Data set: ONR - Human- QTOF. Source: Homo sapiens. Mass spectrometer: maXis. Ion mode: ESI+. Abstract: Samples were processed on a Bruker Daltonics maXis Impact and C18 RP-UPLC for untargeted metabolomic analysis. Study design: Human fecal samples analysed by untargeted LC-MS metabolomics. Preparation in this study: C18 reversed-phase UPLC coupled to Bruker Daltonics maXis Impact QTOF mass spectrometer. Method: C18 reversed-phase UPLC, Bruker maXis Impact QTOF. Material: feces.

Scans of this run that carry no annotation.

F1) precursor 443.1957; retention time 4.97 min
259.085 (100), 277.096 (86), 241.075 (65), 245.070 (18), 227.058 (17), 209.049 (11), 443.193 (10), 278.099 (10), 260.089 (8), 242.079 (8), 441.245 (4), 263.080 (3), 189.045 (3), 261.090 (3), 225.107 (3), 247.086 (2)

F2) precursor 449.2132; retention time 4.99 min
247.092 (100), 248.095 (11), 447.238 (5), 335.183 (4), 397.180 (4), 265.107 (3), 259.084 (2), 241.077 (2), 447.194 (2)

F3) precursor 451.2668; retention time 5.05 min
451.267 (100), 449.251 (84), 335.182 (17), 393.228 (14), 225.110 (14), 433.257 (12), 430.329 (11), 156.075 (9), 333.164 (8), 142.938 (7), 191.103 (7), 436.235 (7), 251.123 (7), 433.217 (7), 336.184 (6), 277.141 (6), 435.244 (6), 381.224 (6), 431.240 (6), 193.115 (6), 249.147 (6), 333.215 (6), 431.328 (6), 359.142 (5), 365.192 (5), 147.080 (5), 195.038 (5), 389.199 (5), 247.144 (5), 257.117 (5), 250.155 (5), 391.210 (5), 241.071 (5), 161.097 (5)

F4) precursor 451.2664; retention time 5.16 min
451.265 (100), 449.250 (49), 335.182 (39), 309.172 (17), 448.301 (10), 433.253 (10), 225.111 (8), 223.089 (7), 267.117 (7), 377.191 (7), 209.077 (7), 431.243 (7), 167.067 (7), 251.128 (7), 233.114 (6), 391.213 (6), 261.154 (5), 125.099 (5), 336.185 (5), 404.292 (5), 110.070 (5), 307.150 (4), 141.092 (4), 351.215 (4), 121.102 (4), 434.262 (4)

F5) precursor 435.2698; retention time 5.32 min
435.270 (100), 433.253 (36), 417.264 (10), 195.099 (6), 415.237 (5), 251.119 (5), 83.087 (4), 109.100 (4)

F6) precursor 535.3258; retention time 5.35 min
535.319 (100), 533.307 (55), 517.306 (6), 437.251 (6), 477.273 (6), 419.241 (6), 97.066 (6), 137.059 (6), 151.072 (6), 291.156 (6), 177.058 (5), 421.179 (5), 277.138 (5), 249.144 (5), 307.155 (5), 517.270 (4)

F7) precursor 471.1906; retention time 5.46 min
471.190 (100), 245.070 (96), 227.059 (84), 301.095 (70), 263.079 (56), 283.085 (42), 319.106 (30), 209.048 (21), 246.074 (12), 227.130 (11), 302.099 (11), 228.062 (10), 284.086 (9), 469.279 (9), 469.241 (8), 320.113 (7), 245.138 (7), 125.096 (7), 264.084 (7), 241.075 (6), 468.261 (5), 259.090 (5), 147.117 (5), 93.072 (5), 223.063 (5), 171.101 (5), 189.041 (5), 415.165 (4), 457.252 (4), 281.091 (4), 401.247 (4), 251.125 (4), 107.085 (4), 189.111 (4), 149.095 (3)

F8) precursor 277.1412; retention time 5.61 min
201.047 (100), 219.056 (41), 202.048 (9), 277.144 (9), 84.960 (6), 149.017 (6), 173.052 (6), 141.015 (6), 212.948 (5)

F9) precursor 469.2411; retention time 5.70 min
469.239 (100), 467.261 (19), 466.294 (15), 467.302 (11), 466.247 (7), 183.100 (4), 123.044 (4), 121.066 (4), 367.200 (4), 293.152 (3)

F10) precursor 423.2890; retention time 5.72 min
240.232 (100), 241.235 (15), 233.115 (11), 421.254 (11), 421.287 (10), 211.094 (3), 331.214 (3), 195.058 (3), 189.085 (3), 109.102 (2), 237.103 (2), 181.087 (2), 420.241 (2), 247.093 (2), 242.249 (2), 165.054 (2), 241.116 (2)

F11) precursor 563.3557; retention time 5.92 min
563.354 (100), 561.338 (56), 560.333 (10), 561.215 (7), 125.094 (7), 227.128 (7), 447.266 (6), 503.281 (6), 363.214 (5), 465.232 (5), 226.950 (5), 445.254 (5)

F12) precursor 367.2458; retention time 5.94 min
367.245 (100), 306.278 (15), 365.231 (9), 334.311 (4), 145.106 (4), 350.274 (4), 237.106 (4), 213.042 (3), 159.049 (3)
